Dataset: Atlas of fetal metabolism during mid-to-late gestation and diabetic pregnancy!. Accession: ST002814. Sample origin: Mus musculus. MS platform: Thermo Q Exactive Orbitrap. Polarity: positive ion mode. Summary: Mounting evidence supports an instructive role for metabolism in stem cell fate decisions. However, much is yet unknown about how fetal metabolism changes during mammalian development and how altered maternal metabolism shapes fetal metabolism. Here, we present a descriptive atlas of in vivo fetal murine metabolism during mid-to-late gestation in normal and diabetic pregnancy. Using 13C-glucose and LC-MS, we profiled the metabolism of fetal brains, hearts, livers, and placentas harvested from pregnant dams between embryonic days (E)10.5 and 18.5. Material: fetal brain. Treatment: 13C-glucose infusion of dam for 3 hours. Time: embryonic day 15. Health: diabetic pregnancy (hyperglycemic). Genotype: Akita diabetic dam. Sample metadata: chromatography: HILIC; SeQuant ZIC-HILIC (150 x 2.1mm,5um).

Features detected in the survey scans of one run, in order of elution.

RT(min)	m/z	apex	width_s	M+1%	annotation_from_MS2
1.51	496.4179	3.1e5	20	-
1.51	792.5852	3.1e5	29	71
1.51	364.3399	2.9e5	23	-
1.51	408.3657	2.8e5	14	-
1.51	858.5945	2.8e5	11	-
1.51	299.2564	2.8e5	26	-
1.51	85.3954	2.5e5	17	-
1.55	619.6100	3.3e6	26	37
1.55	591.5788	2.5e6	26	34
1.55	310.3084	2.1e6	31	25
1.55	282.2903	1.9e6	29	30
1.55	282.4032	1.3e6	29	-
1.55	678.5023	1.3e6	23	34
1.55	563.4029	1.1e6	28	44
1.55	282.2470	1.0e6	31	-
1.55	611.5321	8.5e5	26	45
1.55	593.5951	8.4e5	28	-
1.55	282.3404	7.5e5	34	-
1.55	466.1728	7.0e5	20	-
1.55	282.2110	6.8e5	14	-
1.55	563.7045	6.7e5	23	-
1.55	451.1616	6.5e5	20	-
1.55	718.5345	5.4e5	20	-
1.55	563.6440	5.0e5	17	-
1.55	390.3189	4.5e5	14	-
1.55	744.5852	4.3e5	23	-
1.55	325.3194	4.2e5	34	-
1.55	617.5946	4.1e5	17	-
1.55	91.2858	3.6e5	20	-
1.55	482.4026	3.4e5	28	-
1.55	336.3241	3.4e5	26	-
1.55	744.5500	3.4e5	23	-
1.55	212.1996	3.3e5	29	-
1.55	726.5021	3.2e5	20	-
1.55	350.3245	3.2e5	28	-
1.55	282.6556	3.2e5	28	-
1.55	78.5031	3.2e5	26	-
1.55	563.4632	3.1e5	26	-
1.55	125.0955	2.5e5	35	-
1.55	563.3625	2.5e5	32	-
1.60	282.2772	5.2e8	29	20
1.60	563.5477	2.6e8	26	40	C36H71N2O2+
1.60	561.5323	4.8e7	26	41
1.60	299.3038	2.5e7	31	19	C18H39N2O+
1.60	284.2928	1.5e7	31	20
1.60	170.1166	1.9e6	26	9
1.60	188.1271	1.0e6	17	-
1.60	245.2250	9.8e5	23	16
1.60	668.4610	7.4e5	17	36
1.60	283.3351	7.4e5	26	-
1.60	280.2750	6.8e5	29	-
1.60	140.8851	5.6e5	26	-
1.60	153.0901	5.3e5	34	-
1.60	142.1219	5.2e5	26	-
1.60	564.7042	5.0e5	17	-
1.60	718.5703	4.5e5	23	-
1.60	323.3037	4.5e5	29	-
1.60	280.1400	4.3e5	23	-
1.60	279.1578	4.3e5	29	-
1.60	135.0796	4.2e5	17	-
1.60	341.3142	4.0e5	32	-
1.60	281.9011	3.8e5	29	-
1.60	280.2824	3.6e5	26	-
1.60	703.5709	3.2e5	37	-
1.60	72.0437	3.2e5	20	-
1.60	304.2464	3.2e5	23	-
1.60	228.1945	3.1e5	40	-
1.60	334.2484	2.9e5	23	-
1.60	70.0648	2.9e5	32	-
1.60	444.3294	2.6e5	23	-
1.60	107.0852	2.6e5	23	-
1.60	226.1790	2.5e5	20	-
1.65	280.2620	1.5e8	29	20
1.65	278.2464	1.8e7	23	19
1.65	297.2882	1.4e7	29	19
1.65	404.2045	9.3e6	23	25	C22H30NO6+
1.65	298.2722	7.0e6	23	20
1.65	263.2354	4.9e6	29	20	C18H31O+
1.65	559.5168	3.9e6	23	41
1.65	265.2510	2.8e6	29	22
1.65	387.1778	2.8e6	26	22
1.65	282.2219	2.4e6	20	-
1.65	535.5169	2.1e6	23	34
1.65	404.2173	1.8e6	26	31
1.65	387.1908	1.6e6	26	24
1.65	563.5940	1.4e6	23	-
1.65	347.2881	1.1e6	31	-
1.65	247.2406	8.6e5	29	28
1.65	198.1842	6.9e5	26	-
1.65	579.5425	6.3e5	23	39
1.65	320.2542	6.3e5	26	-
1.65	270.2412	5.3e5	20	-
1.65	564.6888	4.8e5	14	-
1.65	394.3504	4.5e5	23	-
1.65	261.2198	4.5e5	23	-
1.65	83.0847	4.0e5	20	-
1.65	766.5494	3.4e5	17	-
1.65	488.3556	3.3e5	26	-
1.65	609.5162	3.3e5	20	-
1.65	316.3189	2.8e5	26	-
1.65	226.2152	2.8e5	29	-
1.65	747.6047	2.7e5	31	-
1.65	210.1840	2.5e5	15	-
1.70	537.5324	2.0e7	29	38	C34H69N2O2+
1.70	256.2620	1.7e7	32	19
1.70	296.2565	9.2e6	23	21
1.70	294.2410	3.7e6	26	23
1.70	316.2826	3.6e6	23	20	C18H38NO3+
1.70	282.2262	3.3e6	34	20
1.70	219.1860	3.3e6	20	13
1.70	314.2670	2.4e6	23	18
1.70	310.2356	1.9e6	20	17
1.70	282.3243	1.9e6	26	31
1.70	509.5009	1.4e6	23	29
1.70	200.1998	1.4e6	20	-
1.70	282.2981	1.3e6	31	-
1.70	282.1549	1.1e6	23	-
1.70	292.2252	1.1e6	23	-
1.70	280.2115	9.8e5	31	-
1.70	70.5686	9.3e5	34	-
1.70	243.1814	8.7e5	23	47
1.70	481.4700	8.6e5	20	32
1.70	420.1991	7.9e5	23	26
1.70	282.3026	7.8e5	29	-
1.70	436.1938	7.6e5	17	-
1.70	295.2725	7.3e5	23	-
1.70	325.2468	7.2e5	14	-
1.70	283.1157	7.1e5	23	-
1.70	563.6816	6.9e5	15	-
1.70	403.1729	5.7e5	20	-
1.70	280.3087	5.7e5	23	-
1.70	308.2201	5.2e5	20	-
1.70	109.1009	4.6e5	32	-
1.70	395.2980	4.6e5	17	-
1.70	184.1686	4.3e5	29	-
1.70	563.9032	4.2e5	26	-
1.70	326.2308	3.9e5	17	-
1.70	280.3871	3.7e5	26	-
1.70	280.2271	3.3e5	17	-
1.70	589.5629	3.1e5	28	-
1.70	326.2506	2.9e5	17	-
1.70	283.2491	2.9e5	26	-
1.70	283.4077	2.7e5	29	-
1.70	307.2359	2.7e5	14	-
1.70	267.1210	2.6e5	20	-
1.70	502.2921	2.5e5	17	-
1.75	312.2513	2.2e6	23	16
1.75	524.3681	2.0e6	23	23
1.75	228.2309	1.3e6	26	-
1.75	288.2877	1.2e6	23	24
1.75	419.1676	1.1e6	20	-
1.75	522.3528	1.0e6	23	27
1.75	276.2310	8.3e5	23	-
1.75	328.2461	8.1e5	23	-
1.75	511.5167	6.5e5	26	41
1.75	330.2617	6.5e5	26	-
1.75	400.3399	4.6e5	17	-
1.75	301.3194	4.5e5	26	-
1.75	283.2942	4.1e5	26	-
1.75	540.5507	3.5e5	23	-
1.75	563.1840	3.3e5	26	-
1.75	227.1628	3.2e5	14	-
1.75	544.3368	3.1e5	20	-
1.75	308.2930	3.0e5	26	-
1.75	272.2567	2.7e5	23	-
1.75	290.2093	2.5e5	26	-
1.75	316.2104	2.5e5	17	-
1.80	258.2777	7.8e6	20	18
1.80	496.3368	6.2e6	20	26	LPC 16:0, C24H50NO7P [M+H]+
1.80	163.1320	2.5e6	17	-
1.80	282.3329	1.8e6	26	-
1.80	282.1480	1.1e6	14	-
1.80	186.1479	9.1e5	14	-
1.80	180.1584	8.4e5	14	-
1.80	309.2250	6.3e5	20	-
1.80	494.3212	5.3e5	17	-
1.80	280.3168	5.2e5	26	-
1.80	520.3366	4.1e5	14	-
1.80	401.1570	3.8e5	17	-
1.80	198.1478	3.7e5	29	-
1.80	203.1378	3.3e5	20	-
1.80	300.2879	3.3e5	26	-
1.80	242.1735	3.1e5	20	-
1.80	200.1633	3.1e5	23	-
1.80	244.1894	2.7e5	29	-
1.84	230.2466	1.6e7	17	15
1.84	172.1323	5.7e6	32	10	C9H18NO2+
1.84	212.1634	9.1e5	20	-
1.84	155.1058	4.8e5	35	-
1.84	264.2075	4.4e5	17	-
1.84	468.3053	4.2e5	15	-
1.84	371.3242	4.0e5	15	-
1.84	210.1476	3.6e5	35	-
1.84	388.2517	2.9e5	12	-
1.84	454.2902	2.8e5	14	-
1.84	221.1634	2.7e5	14	-
1.84	257.2211	2.5e5	15	-
1.89	241.1896	3.8e6	15	13
1.89	135.1009	1.8e6	14	-
1.89	229.1898	1.5e6	14	15
1.89	300.1995	9.6e5	14	-
1.89	343.2933	7.9e5	17	21
1.89	170.1530	6.1e5	23	-
1.89	344.2257	4.7e5	12	-
1.89	152.1273	4.4e5	21	-
1.89	165.1112	4.1e5	12	-
1.89	182.1530	3.7e5	35	-
1.89	188.1636	2.8e5	12	-
1.94	192.1286	1.3e6	21	-
1.94	190.1428	1.2e6	12	-
1.94	302.1943	8.2e5	9	-
1.94	192.2284	6.6e5	9	-
1.94	215.1741	6.4e5	9	-
1.94	603.3380	5.8e5	14	-
1.94	158.1167	4.4e5	24	-
1.94	290.1943	4.0e5	9	-
1.94	228.1582	3.5e5	20	-
1.94	221.1686	2.9e5	17	-
1.94	292.2102	2.6e5	12	-
1.99	192.1584	3.1e8	12	10	Triisopropanolamine, C9H21NO3 [M+H]+
1.99	201.1586	7.2e7	9	11
1.99	184.1324	5.4e6	9	-	C10H18NO2+
1.99	256.1293	4.3e6	12	-
1.99	174.1479	3.8e6	15	11
1.99	256.1738	1.2e6	12	-
1.99	156.1375	1.2e6	12	-
1.99	88.0749	1.1e6	15	-
1.99	223.1403	1.0e6	9	-
1.99	275.1408	6.9e5	9	-
1.99	202.1428	6.2e5	18	-
1.99	167.1058	4.8e5	12	-
1.99	143.1060	4.6e5	18	-
1.99	185.1162	4.3e5	15	-
1.99	218.1546	4.1e5	12	-
1.99	216.1583	3.6e5	15	-
1.99	200.1443	3.4e5	21	-
1.99	244.1532	3.0e5	9	-
1.99	226.1424	2.8e5	17	-
2.04	247.1651	1.6e6	12	-
2.04	282.3289	1.4e6	21	-
2.04	187.1432	1.1e6	21	-
2.04	137.0802	3.3e5	31	-
2.09	304.2591	7.4e5	57	18
2.09	192.1852	5.4e5	34	-
2.09	114.0910	3.3e5	39	-
2.14	313.3193	3.4e5	81	-
2.14	192.0679	2.8e5	47	-
2.19	198.0516	4.9e6	22	4
2.19	181.0251	2.9e6	22	5
2.19	188.1272	1.4e6	57	11
2.19	462.2951	4.0e5	19	-
2.19	190.1064	3.4e5	227	-	C8H16NO4+
2.19	342.3093	3.4e5	81	20
2.24	222.0513	4.9e5	28	-
2.24	385.3401	4.7e5	69	22
2.29	208.1533	3.8e5	35	-
2.35	298.0950	3.5e6	38	12	5'-methylthioadenosine, C11H15N5O3S [M+H]+
2.56	123.0548	6.8e6	28	7	C6H6N2O [M+H]+
2.56	144.9814	5.7e5	32	6
2.56	202.1791	4.0e5	54	12
2.71	153.0650	1.4e6	32	8	C7H9N2O2+
2.71	246.1685	2.9e5	51	-
2.98	232.1531	1.4e6	47	14	C11H22NO4+
2.98	168.0647	4.7e5	28	8
3.35	242.0985	1.7e6	44	9
3.35	234.0756	8.6e5	257	-	C7H17NNaO4S+
3.40	134.0264	5.0e5	38	5
3.45	220.1167	1.7e7	51	10	pantothenic acid, C9H17NO5 [M+H]+
3.45	268.1024	5.8e5	41	12	C10H13N5O4 [M+H]+
3.50	220.1124	3.3e5	41	20
3.56	258.1069	2.9e5	35	10
3.56	323.1792	2.7e5	48	15
3.61	239.1376	4.7e5	158	14	C12H19N2O3+
3.61	202.1063	2.8e5	54	10	C9H16NO4+
3.72	136.0611	2.1e6	32	5	C5H6N5+
3.72	168.0316	2.8e5	35	7
3.77	132.0650	1.0e6	35	7	C5H10NO3+
3.77	218.1375	8.6e5	45	-
3.83	210.1326	4.8e5	35	8
3.88	166.0853	2.7e7	13	11	C9H12NO2+
3.88	114.0659	5.8e6	32	4
3.98	120.0804	3.5e6	22	8	C8H10N+
3.98	158.1168	1.2e6	35	9	C8H16NO2+
3.98	377.1716	5.0e5	22	17
3.98	294.1528	4.8e5	32	18
3.98	166.1084	2.6e5	22	10
3.98	166.0629	2.5e5	19	-
4.04	166.0722	4.2e5	42	10
4.04	226.0809	4.2e5	29	10
4.04	114.0548	3.6e5	35	6
4.04	241.1532	3.6e5	118	12
4.09	298.1127	3.0e5	32	12
4.09	137.0450	2.9e5	13	-
4.14	88.0757	4.8e5	10	-
4.20	137.0801	9.6e5	16	5
4.20	154.1065	3.0e5	23	-
4.25	302.1228	3.9e5	20	12
4.31	88.0758	1.1e7	17	5
4.36	137.0450	6.3e6	26	6
4.36	262.1632	2.7e5	39	15
4.42	268.1387	2.0e6	29	13
4.42	228.0965	6.4e5	36	10
4.42	343.1875	4.1e5	57	13
4.42	132.1161	3.0e5	13	-
4.48	132.1013	3.8e7	42	7	C6H14NO2+
4.48	144.1011	3.6e6	32	8	C7H14NO2+
4.48	209.0908	1.8e6	26	10	Kynurenine, C10H12N2O3 [M+H]+
4.48	86.0965	1.4e6	19	6
4.48	219.0962	1.1e6	29	14	C8H15N2O5+
4.48	162.0752	1.0e6	26	10	Glutamic acid gamma methyl ester, C6H11NO4 [M+H]+
4.48	186.0863	4.1e5	29	11
4.53	241.0780	3.9e5	32	15
4.53	132.0857	3.2e5	26	8
4.53	240.1076	2.9e5	39	10
4.53	204.1105	2.5e5	29	10
4.58	159.0269	3.3e5	38	8
4.63	204.1219	4.9e7	32	11	C9H18NO4+
4.63	121.0716	3.5e6	25	5
4.63	132.1174	3.5e5	39	-
4.63	132.0960	2.5e5	42	-
4.68	86.0965	1.4e6	16	-
4.68	204.0905	4.0e5	38	10
4.68	132.0843	3.7e5	29	-
4.68	204.1319	3.0e5	35	11
4.68	370.2313	2.8e5	38	17
4.74	104.0706	7.4e5	25	-
4.74	118.0713	3.7e5	16	-
4.79	286.0951	2.7e5	16	-
4.84	118.0993	6.8e5	18	6
4.84	118.0807	3.8e5	28	-
4.84	118.0894	3.5e5	31	-
4.89	118.0859	6.7e7	31	6
4.89	150.0575	2.1e7	25	0	Methionine, C5H11NO2S [M+H]+
4.89	133.0311	1.6e6	25	5
4.89	151.0608	1.2e6	25	2
4.89	104.0527	3.1e5	25	-
4.95	248.1478	2.4e6	31	12	CAR 4:0;O, C11H21NO5 [M+H]+
4.95	189.0860	9.1e5	31	10	Aceglutamide, C7H12N2O4 [M+H]+
4.95	118.0903	4.4e5	28	-
4.95	269.0863	4.1e5	34	-
4.95	192.1585	3.1e5	12	-
4.95	118.0735	2.7e5	12	11
4.95	361.1438	2.7e5	31	15
4.95	119.0830	2.5e5	22	-
5.00	118.0722	6.9e5	22	4
5.00	148.0596	5.7e5	31	6
5.00	227.0777	5.5e5	19	13
5.05	409.1844	4.5e5	19	20
5.05	118.0515	3.4e5	19	-
5.10	205.0960	8.7e6	28	12	C11H13N2O2+
5.10	188.0696	3.2e6	28	12
5.10	416.1824	4.9e5	28	18
5.15	205.0811	2.7e5	25	-
5.21	138.0542	2.9e6	25	7
5.21	405.1396	8.0e5	19	18
5.21	157.0599	4.8e5	25	6
5.21	332.1446	4.4e5	19	12
5.21	350.1010	3.6e5	19	11
5.26	201.0512	4.7e6	22	5
5.26	223.0328	9.0e5	28	6
5.26	315.1564	3.8e5	34	12
5.26	434.1193	3.8e5	25	15
5.26	423.0764	3.7e5	19	13
5.26	304.1136	3.1e5	19	11
5.26	401.0947	2.6e5	16	11
5.31	134.1169	3.0e6	28	6
5.31	194.0472	3.9e5	25	7
5.36	455.1778	2.7e5	22	17
5.41	244.0915	3.2e6	25	10
5.41	148.0960	2.2e6	25	7
5.41	112.0503	9.6e5	28	4
5.41	175.0704	8.6e5	25	7
5.41	222.0959	8.2e5	25	8	C8H16NO6+
5.41	318.1292	7.8e5	19	12
5.41	487.1754	5.9e5	22	21
5.41	216.0966	3.8e5	28	8
5.41	131.0889	2.8e5	9	-
5.46	104.0705	2.0e6	50	5
5.52	329.1719	4.1e5	25	11
5.57	72.0811	1.1e6	22	4
5.57	173.0911	4.1e5	25	8
5.57	118.0716	3.4e5	19	-
5.62	130.0856	1.9e7	23	0	C6H12NO2+
5.62	131.0890	1.5e6	23	4
5.62	341.1718	8.3e5	22	14
5.62	282.1179	5.7e5	26	11
5.68	170.0914	3.6e6	23	7	C7H12N3O2+
5.68	152.0558	4.0e5	26	-
5.73	116.0702	8.1e7	10	-
5.79	117.0734	1.4e7	13	-
5.84	116.0670	4.5e6	29	6
5.84	70.0655	1.7e6	13	8
5.84	133.0600	7.1e5	25	-
5.84	116.0526	6.3e5	13	7
5.84	119.0890	5.4e5	16	-
5.89	116.0565	3.1e6	16	7
5.89	116.1036	1.7e6	16	6
5.89	116.0824	1.5e6	13	13
5.89	189.1222	5.6e5	25	10
5.89	116.0637	5.2e5	29	-
